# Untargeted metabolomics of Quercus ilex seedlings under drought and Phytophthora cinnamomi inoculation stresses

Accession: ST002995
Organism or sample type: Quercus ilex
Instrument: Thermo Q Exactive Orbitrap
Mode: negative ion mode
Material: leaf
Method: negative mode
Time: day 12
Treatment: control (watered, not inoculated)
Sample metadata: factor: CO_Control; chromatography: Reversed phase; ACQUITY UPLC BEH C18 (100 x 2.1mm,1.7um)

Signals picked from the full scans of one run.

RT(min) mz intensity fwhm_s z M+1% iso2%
0.51 187.0362 3.7e6 5 - - -
0.51 211.0819 3.6e6 2 - - -
0.51 246.0072 2.9e6 2 - - -
0.51 174.0405 2.8e6 3 - - -
0.51 353.0725 2.5e6 2 - - -
0.51 686.5666 2.5e6 2 2 52 -
0.51 473.1509 2.2e6 3 - - -
0.51 339.0922 2.0e6 3 - - -
0.51 519.1933 2.0e6 2 - - -
0.51 190.0356 2.0e6 3 - - -
0.51 311.0980 1.7e6 2 - - -
0.51 197.0662 1.7e6 4 - - -
0.51 335.1155 1.7e6 2 - - -
0.51 304.0718 1.5e6 2 - - -
0.51 114.0276 1.4e6 6 - - -
0.51 201.0534 1.3e6 2 - - -
0.51 255.0721 1.1e6 3 - - -
0.51 501.1460 1.0e6 3 - - -
0.51 249.0612 1.0e6 3 - - -
0.51 98.9490 9.8e5 4 - - -
0.51 270.9822 9.6e5 3 - - -
0.51 119.9759 9.4e5 1 - - -
0.51 193.0713 9.1e6 2 - - -
0.51 147.0298 9.0e6 7 - - -
0.51 163.0247 8.9e6 4 - - -
0.51 341.1085 8.0e6 4 1 16 -
0.51 227.0325 7.7e6 4 - - -
0.51 165.0766 7.0e6 4 - - -
0.51 513.1453 6.0e6 4 1 21 -
0.51 189.0038 4.1e6 3 - - -
0.51 348.0980 4.1e6 3 - - -
0.51 159.0297 3.7e6 6 - - -
0.51 229.0298 2.9e6 3 - - -
0.51 175.0246 2.8e6 4 - - -
0.51 232.0457 2.8e6 3 - - -
0.51 235.0456 2.4e6 6 - - -
0.51 183.0061 1.9e6 3 - - -
0.51 134.0471 1.7e6 2 - - -
0.51 141.0192 1.7e6 8 - - -
0.51 259.0570 1.5e6 2 - - -
